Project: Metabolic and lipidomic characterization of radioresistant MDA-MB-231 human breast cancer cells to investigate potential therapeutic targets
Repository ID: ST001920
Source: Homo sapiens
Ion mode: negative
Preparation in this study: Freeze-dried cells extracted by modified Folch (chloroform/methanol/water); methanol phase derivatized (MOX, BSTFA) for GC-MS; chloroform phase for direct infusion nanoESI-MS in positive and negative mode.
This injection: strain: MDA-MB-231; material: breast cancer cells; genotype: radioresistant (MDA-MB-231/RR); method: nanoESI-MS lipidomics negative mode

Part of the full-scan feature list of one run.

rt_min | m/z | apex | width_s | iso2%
1.77 | 722.7 | 3.5e3 | 2 | -
1.77 | 512.1 | 3.2e3 | 8 | -
1.77 | 576.3 | 4.9e3 | 4 | -
1.77 | 1041.4 | 4.1e3 | 3 | -
1.77 | 1094.9 | 2.8e3 | 2 | -
1.77 | 758.8 | 5.3e3 | 4 | -
1.77 | 579.9 | 5.1e3 | 6 | -
1.77 | 598.4 | 3.0e3 | 3 | -
1.77 | 617.3 | 2.9e3 | 1 | -
1.78 | 887.7 | 5.5e3 | 1 | -
1.78 | 567.7 | 4.2e3 | 8 | -
1.78 | 1035.4 | 3.7e3 | 4 | -
1.78 | 721.6 | 3.7e3 | 3 | -
1.78 | 623.1 | 3.5e3 | 3 | -
1.78 | 605.0 | 3.2e3 | 2 | -
1.78 | 835.5 | 4.9e3 | 9 | -
1.78 | 667.2 | 3.8e3 | 2 | -
1.78 | 535.9 | 6.6e3 | 10 | -
1.78 | 593.3 | 4.9e3 | 9 | -
1.78 | 599.9 | 3.8e3 | 2 | -
1.78 | 510.1 | 3.6e3 | 8 | -
1.78 | 605.9 | 3.5e3 | 4 | -
1.78 | 668.2 | 3.5e3 | 4 | -
1.78 | 775.6 | 3.4e3 | 4 | -
1.78 | 626.6 | 2.9e3 | 3 | -
1.78 | 1070.0 | 2.8e3 | 2 | -
1.78 | 590.1 | 5.7e3 | 6 | -
1.78 | 634.2 | 5.2e3 | 4 | -
1.78 | 552.1 | 4.4e3 | 7 | -
1.78 | 846.6 | 2.9e3 | 1 | -
1.78 | 534.4 | 5.0e3 | 2 | -
1.78 | 757.5 | 4.1e3 | 3 | -
1.78 | 830.4 | 3.6e3 | 8 | -
1.78 | 773.5 | 3.4e3 | 4 | -
1.78 | 774.7 | 3.3e3 | 4 | -
1.79 | 577.9 | 6.2e3 | 1 | -
1.79 | 887.6 | 4.9e3 | 5 | -
1.79 | 550.2 | 4.6e3 | 2 | -
1.79 | 600.4 | 3.7e3 | 2 | -
1.79 | 639.2 | 3.6e3 | 2 | -
1.79 | 549.1 | 3.5e3 | 6 | -
1.79 | 548.4 | 3.1e3 | 2 | -
1.79 | 536.3 | 6.6e3 | 5 | -
1.79 | 836.5 | 4.4e3 | 3 | -
1.79 | 791.4 | 3.8e3 | 11 | -
1.79 | 1087.5 | 3.2e3 | 1 | -
1.79 | 1113.1 | 3.0e3 | 6 | -
1.79 | 747.6 | 6.1e3 | 3 | -
1.79 | 606.7 | 5.7e3 | 1 | -
1.79 | 580.2 | 5.3e3 | 2 | -
1.79 | 618.1 | 4.9e3 | 8 | -
1.79 | 819.5 | 4.7e3 | 9 | -
1.79 | 805.4 | 5.8e3 | 6 | -
1.79 | 556.8 | 5.2e3 | 6 | -
1.79 | 656.0 | 3.0e3 | 8 | -
1.79 | 591.0 | 3.0e3 | 2 | -
1.80 | 568.2 | 6.9e3 | 11 | -
1.80 | 583.7 | 6.4e3 | 1 | -
1.80 | 612.7 | 5.8e3 | 3 | -
1.80 | 758.5 | 5.6e3 | 2 | -
1.80 | 666.4 | 4.9e3 | 2 | -
1.80 | 560.0 | 4.8e3 | 7 | -
1.80 | 766.4 | 3.6e3 | 3 | -
1.80 | 775.7 | 2.9e3 | 1 | -
1.80 | 844.6 | 2.9e3 | 2 | -
1.80 | 593.2 | 6.2e3 | 4 | -
1.80 | 748.6 | 5.0e3 | 6 | -
1.80 | 597.3 | 4.7e3 | 12 | -
1.80 | 641.2 | 3.9e3 | 13 | -
1.80 | 886.1 | 3.5e3 | 3 | -
1.80 | 637.0 | 3.5e3 | 7 | -
1.80 | 722.5 | 3.2e3 | 2 | -
1.80 | 644.1 | 3.2e3 | 12 | -
1.80 | 761.6 | 6.0e3 | 1 | -
1.80 | 577.6 | 3.9e3 | 2 | -
1.80 | 569.1 | 3.3e3 | 12 | -
1.80 | 1076.3 | 2.9e3 | 2 | -
1.80 | 1042.7 | 2.8e3 | 2 | -
1.80 | 611.7 | 5.8e3 | 5 | -
1.80 | 816.5 | 4.0e3 | 6 | -
1.80 | 1069.5 | 3.7e3 | 10 | -
1.80 | 1061.0 | 3.7e3 | 10 | -
1.80 | 667.2 | 3.6e3 | 2 | -
1.81 | 886.6 | 5.9e3 | 6 | -
1.81 | 639.8 | 4.9e3 | 9 | -
1.81 | 599.9 | 4.3e3 | 14 | -
1.81 | 598.5 | 3.9e3 | 2 | -
1.81 | 766.6 | 3.6e3 | 6 | -
1.81 | 765.5 | 3.3e3 | 4 | -
1.81 | 1084.7 | 3.1e3 | 5 | -
1.81 | 818.4 | 6.5e3 | 5 | -
1.81 | 747.6 | 6.0e3 | 7 | -
1.81 | 1052.6 | 3.4e3 | 2 | -
1.81 | 627.4 | 2.9e3 | 1 | -
1.81 | 776.6 | 2.9e3 | 5 | -
1.81 | 745.7 | 2.9e3 | 3 | -
1.81 | 790.4 | 6.4e3 | 6 | -
1.81 | 789.9 | 5.0e3 | 6 | -
1.81 | 1065.4 | 4.8e3 | 1 | -
1.81 | 750.6 | 4.2e3 | 7 | -
1.81 | 640.1 | 4.1e3 | 2 | -
1.81 | 595.7 | 3.9e3 | 1 | -
1.81 | 861.6 | 3.8e3 | 9 | -
1.81 | 792.5 | 3.5e3 | 8 | -
1.81 | 746.6 | 3.2e3 | 5 | -
1.81 | 623.2 | 3.1e3 | 2 | -
1.81 | 722.5 | 3.0e3 | 4 | -
1.81 | 888.7 | 2.8e3 | 3 | -
1.81 | 642.4 | 4.2e3 | 2 | -
1.81 | 863.7 | 4.0e3 | 3 | -
1.81 | 749.6 | 3.6e3 | 10 | -
1.81 | 617.4 | 3.0e3 | 1 | -
1.81 | 552.9 | 2.9e3 | 2 | -
1.81 | 721.6 | 2.8e3 | 5 | -
1.81 | 484.2 | 2.8e3 | 6 | -
1.81 | 593.6 | 7.0e3 | 3 | -
1.81 | 831.3 | 5.5e3 | 6 | -
1.81 | 567.3 | 5.5e3 | 11 | -
1.81 | 556.5 | 4.7e3 | 3 | -
1.82 | 539.2 | 6.3e3 | 5 | -
1.82 | 718.7 | 5.2e3 | 1 | -
1.82 | 790.7 | 4.0e3 | 1 | -
1.82 | 750.7 | 3.4e3 | 1 | -
1.82 | 1012.7 | 3.0e3 | 3 | -
1.82 | 512.1 | 2.9e3 | 5 | -
1.82 | 538.1 | 5.6e3 | 8 | -
1.82 | 597.5 | 5.0e3 | 2 | -
1.82 | 774.4 | 3.8e3 | 10 | -
1.82 | 844.4 | 3.4e3 | 9 | -
1.82 | 836.6 | 3.3e3 | 6 | -
1.82 | 1067.1 | 6.9e3 | 3 | -
1.82 | 576.0 | 6.5e3 | 6 | -
1.82 | 560.1 | 6.3e3 | 8 | -
1.82 | 831.6 | 6.2e3 | 12 | -
1.82 | 590.3 | 5.0e3 | 3 | -
1.82 | 642.2 | 4.6e3 | 5 | -
1.82 | 830.3 | 3.4e3 | 4 | -
1.82 | 1083.8 | 3.4e3 | 2 | -
1.82 | 641.2 | 3.4e3 | 12 | -
1.82 | 1037.8 | 3.3e3 | 2 | -
1.82 | 1079.3 | 3.1e3 | 2 | -
1.82 | 820.4 | 3.0e3 | 5 | -
1.82 | 604.5 | 3.0e3 | 5 | -
1.82 | 1110.8 | 3.0e3 | 2 | -
1.82 | 732.2 | 3.0e3 | 10 | -
1.82 | 629.1 | 2.9e3 | 3 | -
1.82 | 1053.7 | 2.8e3 | 3 | -
1.82 | 510.1 | 2.8e3 | 6 | -
1.82 | 806.1 | 7.1e3 | 1 | -
1.82 | 587.9 | 6.7e3 | 5 | -
1.82 | 580.3 | 6.4e3 | 7 | -
1.82 | 1064.5 | 5.8e3 | 3 | -
1.82 | 1065.0 | 5.5e3 | 7 | -
1.82 | 551.2 | 5.2e3 | 5 | -
1.82 | 615.1 | 5.2e3 | 6 | -
1.82 | 1087.1 | 5.1e3 | 1 | -
1.82 | 560.4 | 5.1e3 | 1 | -
1.82 | 558.1 | 4.8e3 | 7 | -
1.82 | 1039.2 | 4.6e3 | 2 | -
1.82 | 538.6 | 4.4e3 | 2 | -
1.82 | 804.2 | 4.3e3 | 6 | -
1.82 | 1089.0 | 4.3e3 | 2 | -
1.82 | 1086.5 | 4.1e3 | 5 | -
1.82 | 633.7 | 4.1e3 | 1 | -
1.82 | 1088.7 | 3.9e3 | 3 | -
1.82 | 604.7 | 3.8e3 | 10 | -
1.82 | 812.1 | 3.6e3 | 5 | -
1.82 | 1082.3 | 3.1e3 | 2 | -
1.82 | 885.2 | 3.1e3 | 1 | -
1.82 | 654.9 | 3.0e3 | 2 | -
1.82 | 1109.2 | 3.0e3 | 2 | -
1.82 | 782.5 | 3.0e3 | 3 | -
1.82 | 1090.7 | 2.9e3 | 2 | -
1.83 | 1067.7 | 6.8e3 | 6 | -
1.83 | 809.9 | 6.6e3 | 3 | -
1.83 | 612.9 | 6.6e3 | 4 | -
1.83 | 607.6 | 5.8e3 | 3 | -
1.83 | 833.4 | 5.8e3 | 13 | -
1.83 | 631.1 | 5.7e3 | 3 | -
1.83 | 632.9 | 5.4e3 | 6 | -
1.83 | 509.3 | 4.8e3 | 5 | -
1.83 | 1040.9 | 4.6e3 | 3 | -
1.83 | 757.6 | 4.5e3 | 3 | -
1.83 | 589.0 | 4.2e3 | 13 | -
1.83 | 630.1 | 4.2e3 | 7 | -
1.83 | 508.8 | 4.0e3 | 5 | -
1.83 | 1038.8 | 3.6e3 | 2 | -
1.83 | 605.0 | 3.3e3 | 9 | -
1.83 | 556.2 | 3.2e3 | 5 | -
1.83 | 1096.7 | 3.2e3 | 1 | -
1.83 | 657.1 | 3.2e3 | 6 | -
1.83 | 533.1 | 3.0e3 | 8 | -
1.83 | 831.6 | 6.6e3 | 8 | -
1.83 | 833.5 | 5.8e3 | 11 | -
1.83 | 613.6 | 5.5e3 | 9 | -
1.83 | 630.3 | 4.8e3 | 8 | -
1.83 | 550.5 | 4.6e3 | 5 | -
1.83 | 1038.3 | 4.2e3 | 7 | -
1.83 | 783.1 | 4.0e3 | 2 | -
1.83 | 1078.9 | 3.5e3 | 2 | -
1.83 | 1060.1 | 3.5e3 | 2 | -
1.83 | 618.4 | 3.2e3 | 3 | -
1.83 | 1084.8 | 3.2e3 | 4 | -
1.83 | 627.2 | 2.9e3 | 6 | -
1.83 | 555.0 | 2.9e3 | 3 | -
1.83 | 837.3 | 2.9e3 | 6 | -
1.83 | 1064.4 | 6.5e3 | 5 | -
1.83 | 558.6 | 6.4e3 | 3 | -
1.83 | 550.1 | 6.2e3 | 9 | -
1.83 | 805.9 | 6.2e3 | 5 | -
1.83 | 557.0 | 6.2e3 | 11 | -
1.83 | 1064.8 | 4.8e3 | 1 | -
1.83 | 1088.4 | 4.2e3 | 4 | -
1.83 | 626.2 | 4.1e3 | 9 | -
1.83 | 1085.6 | 4.0e3 | 7 | -
1.83 | 635.0 | 3.5e3 | 9 | -
1.83 | 1056.2 | 3.4e3 | 2 | -
1.83 | 601.1 | 3.3e3 | 12 | -
1.83 | 1053.5 | 3.3e3 | 5 | -
1.83 | 533.1 | 3.3e3 | 7 | -
1.83 | 864.6 | 3.3e3 | 5 | -
1.83 | 1114.2 | 3.1e3 | 5 | -
1.83 | 622.9 | 3.0e3 | 5 | -
1.83 | 648.2 | 3.0e3 | 8 | -
1.83 | 600.8 | 2.9e3 | 6 | -
1.83 | 1110.0 | 2.8e3 | 1 | -
1.83 | 554.3 | 2.8e3 | 3 | -
1.83 | 639.1 | 2.8e3 | 7 | -
1.83 | 600.4 | 6.6e3 | 2 | -
1.83 | 606.4 | 4.6e3 | 1 | -
1.83 | 634.0 | 4.5e3 | 3 | -
1.83 | 577.3 | 4.4e3 | 5 | -
1.83 | 830.6 | 4.0e3 | 7 | -
1.83 | 1069.9 | 3.8e3 | 10 | -
1.83 | 1053.0 | 3.5e3 | 3 | -
1.83 | 597.6 | 3.5e3 | 2 | -
1.83 | 1060.3 | 3.5e3 | 4 | -
1.83 | 1114.5 | 3.2e3 | 1 | -
1.83 | 654.1 | 3.0e3 | 7 | -
1.83 | 510.4 | 3.0e3 | 2 | -
1.83 | 1059.5 | 3.0e3 | 3 | -
1.83 | 659.0 | 3.0e3 | 6 | -
1.83 | 649.2 | 2.8e3 | 1 | -
1.83 | 759.4 | 6.9e3 | 1 | -
1.83 | 815.8 | 2.9e3 | 1 | -
1.84 | 592.2 | 6.7e3 | 5 | -
1.84 | 761.7 | 5.0e3 | 1 | -
1.84 | 617.0 | 4.9e3 | 14 | -
1.84 | 630.8 | 4.1e3 | 3 | -
1.84 | 599.6 | 3.8e3 | 3 | -
1.84 | 507.0 | 3.8e3 | 2 | -
1.84 | 1030.9 | 3.1e3 | 5 | -
1.84 | 550.7 | 3.0e3 | 1 | -
1.84 | 484.3 | 3.0e3 | 5 | -
1.84 | 845.5 | 2.8e3 | 3 | -
1.84 | 764.4 | 3.4e3 | 9 | -
1.84 | 657.5 | 2.9e3 | 2 | -
1.84 | 509.5 | 2.9e3 | 1 | -
1.84 | 1013.6 | 2.8e3 | 3 | -
1.84 | 590.1 | 6.3e3 | 12 | -
1.84 | 594.8 | 6.0e3 | 3 | -
1.84 | 758.5 | 5.1e3 | 1 | -
1.84 | 834.4 | 4.9e3 | 7 | -
1.84 | 551.4 | 3.8e3 | 3 | -
1.84 | 540.1 | 3.6e3 | 5 | -
1.84 | 617.3 | 3.5e3 | 3 | -
1.84 | 781.7 | 2.8e3 | 7 | -
1.85 | 587.9 | 5.5e3 | 1 | -
1.85 | 538.9 | 5.1e3 | 2 | -
1.85 | 819.4 | 4.5e3 | 8 | -
1.85 | 533.2 | 4.1e3 | 10 | -
1.85 | 838.5 | 3.3e3 | 8 | -
1.85 | 1014.3 | 3.2e3 | 3 | -
1.85 | 1079.6 | 2.8e3 | 3 | -
1.85 | 632.3 | 5.7e3 | 17 | -
1.85 | 581.7 | 4.0e3 | 5 | -
1.85 | 816.3 | 2.8e3 | 2 | -
1.85 | 568.2 | 6.7e3 | 8 | -
1.85 | 718.6 | 5.8e3 | 7 | -
1.85 | 790.3 | 5.5e3 | 4 | -
1.85 | 630.3 | 4.7e3 | 6 | -
1.85 | 550.6 | 3.7e3 | 2 | -
1.85 | 836.2 | 3.5e3 | 4 | -
1.85 | 846.4 | 3.0e3 | 3 | -
1.85 | 556.4 | 3.2e3 | 2 | -
1.85 | 844.5 | 2.8e3 | 2 | -
1.86 | 538.1 | 5.6e3 | 8 | -
1.86 | 592.4 | 4.7e3 | 1 | -
1.86 | 625.8 | 3.2e3 | 3 | -
1.86 | 606.5 | 6.3e3 | 2 | -
1.86 | 748.6 | 5.3e3 | 6 | -
1.86 | 863.7 | 4.3e3 | 4 | -
1.86 | 751.5 | 2.8e3 | 4 | -
1.86 | 540.1 | 4.3e3 | 8 | -
1.86 | 635.0 | 3.9e3 | 3 | -
1.86 | 551.8 | 3.3e3 | 4 | -
1.86 | 745.5 | 3.0e3 | 2 | -
1.86 | 1062.6 | 4.3e3 | 1 | -
1.86 | 569.2 | 3.9e3 | 7 | -
1.86 | 624.1 | 3.5e3 | 18 | -
1.86 | 549.1 | 3.2e3 | 8 | -
1.86 | 812.3 | 3.0e3 | 7 | -
1.86 | 864.7 | 4.1e3 | 1 | -
1.86 | 534.0 | 4.0e3 | 4 | -
1.86 | 404.3 | 2.8e3 | 6 | -
1.86 | 510.3 | 2.8e3 | 1 | -
1.87 | 592.1 | 6.4e3 | 2 | -
1.87 | 508.4 | 2.9e3 | 4 | -
1.87 | 533.3 | 2.8e3 | 3 | -
1.87 | 615.5 | 4.8e3 | 1 | -
1.87 | 790.7 | 4.6e3 | 2 | -
1.87 | 598.2 | 4.4e3 | 4 | -
1.87 | 634.9 | 3.4e3 | 10 | -
1.87 | 747.2 | 3.0e3 | 1 | -
1.87 | 594.7 | 5.1e3 | 1 | -
1.87 | 593.2 | 4.0e3 | 4 | -
1.87 | 836.8 | 3.6e3 | 3 | -
1.87 | 1060.0 | 3.4e3 | 3 | -
1.87 | 816.4 | 3.4e3 | 9 | -
1.87 | 1042.9 | 3.2e3 | 3 | -
1.87 | 811.5 | 2.9e3 | 4 | -
1.87 | 886.5 | 6.9e3 | 3 | -
1.87 | 1034.5 | 3.5e3 | 2 | -
1.87 | 575.5 | 2.9e3 | 3 | -
1.87 | 613.5 | 4.4e3 | 1 | -
1.87 | 776.5 | 3.5e3 | 6 | -
1.87 | 636.1 | 3.3e3 | 11 | -
1.87 | 829.6 | 3.0e3 | 2 | -
1.88 | 534.5 | 5.5e3 | 1 | -
1.88 | 1065.3 | 5.4e3 | 7 | -
1.88 | 748.7 | 5.1e3 | 4 | -
1.88 | 581.2 | 3.8e3 | 1 | -
1.88 | 1036.9 | 3.6e3 | 11 | -
1.88 | 553.2 | 3.1e3 | 10 | -
1.88 | 766.4 | 2.9e3 | 3 | -
1.88 | 778.5 | 2.9e3 | 5 | -
1.88 | 511.1 | 5.0e3 | 4 | -
1.88 | 887.6 | 4.8e3 | 4 | -
1.88 | 766.5 | 4.6e3 | 6 | -
1.88 | 538.5 | 4.1e3 | 2 | -
1.88 | 746.5 | 3.7e3 | 6 | -
1.88 | 817.6 | 3.5e3 | 5 | -
1.88 | 641.1 | 3.3e3 | 4 | -
1.88 | 644.2 | 2.9e3 | 3 | -
1.88 | 552.2 | 4.9e3 | 7 | -
1.88 | 632.3 | 4.9e3 | 4 | -
1.88 | 551.0 | 4.5e3 | 5 | -
1.88 | 774.6 | 3.5e3 | 3 | -
1.88 | 818.5 | 6.2e3 | 5 | -
1.88 | 630.8 | 5.7e3 | 3 | -
1.88 | 512.1 | 3.3e3 | 4 | -
1.88 | 1042.5 | 3.2e3 | 7 | -
1.88 | 745.6 | 3.1e3 | 3 | -
1.88 | 648.4 | 2.8e3 | 2 | -
1.89 | 835.5 | 5.2e3 | 13 | -
1.89 | 606.0 | 4.4e3 | 3 | -
1.89 | 812.1 | 3.2e3 | 3 | -
1.89 | 1054.2 | 2.9e3 | 6 | -
1.89 | 1054.8 | 3.0e3 | 6 | -
1.89 | 722.5 | 2.9e3 | 5 | -
1.89 | 718.5 | 5.0e3 | 4 | -
1.89 | 766.7 | 4.2e3 | 1 | -
1.89 | 888.6 | 4.2e3 | 4 | -
1.89 | 1036.3 | 2.9e3 | 4 | -
1.89 | 568.3 | 7.1e3 | 3 | -
1.89 | 810.0 | 5.4e3 | 2 | -
1.89 | 404.2 | 3.6e3 | 4 | -
1.89 | 549.7 | 3.6e3 | 7 | -
1.89 | 749.6 | 3.2e3 | 4 | -
1.89 | 1036.9 | 3.1e3 | 7 | -
1.89 | 593.2 | 4.6e3 | 4 | -
1.89 | 595.6 | 4.6e3 | 3 | -
1.89 | 818.1 | 4.2e3 | 1 | -
1.89 | 590.7 | 3.9e3 | 5 | -
1.89 | 1013.0 | 2.8e3 | 2 | -
1.90 | 861.6 | 4.3e3 | 3 | -
1.90 | 844.4 | 3.3e3 | 3 | -
1.90 | 551.8 | 2.9e3 | 1 | -
1.90 | 883.5 | 2.8e3 | 4 | -
1.90 | 886.6 | 6.0e3 | 3 | -
1.90 | 589.1 | 4.6e3 | 4 | -
1.90 | 819.7 | 4.1e3 | 1 | -
1.90 | 642.2 | 3.7e3 | 4 | -
1.90 | 600.1 | 5.0e3 | 8 | -
1.90 | 774.6 | 3.7e3 | 7 | -
1.90 | 863.6 | 3.3e3 | 3 | -
1.90 | 721.7 | 2.9e3 | 1 | -
1.90 | 633.3 | 4.8e3 | 2 | -
1.90 | 591.2 | 3.3e3 | 3 | -
1.90 | 744.6 | 3.3e3 | 4 | -
1.90 | 1055.2 | 3.2e3 | 1 | -
1.90 | 631.6 | 3.7e3 | 1 | -
1.90 | 638.1 | 3.3e3 | 10 | -
1.91 | 747.6 | 6.6e3 | 4 | -
1.91 | 592.1 | 6.4e3 | 3 | -
1.91 | 667.1 | 5.2e3 | 7 | -
1.91 | 721.5 | 2.9e3 | 3 | -
1.91 | 844.6 | 4.2e3 | 5 | -
1.91 | 605.8 | 3.9e3 | 2 | -
1.91 | 626.5 | 3.9e3 | 2 | -
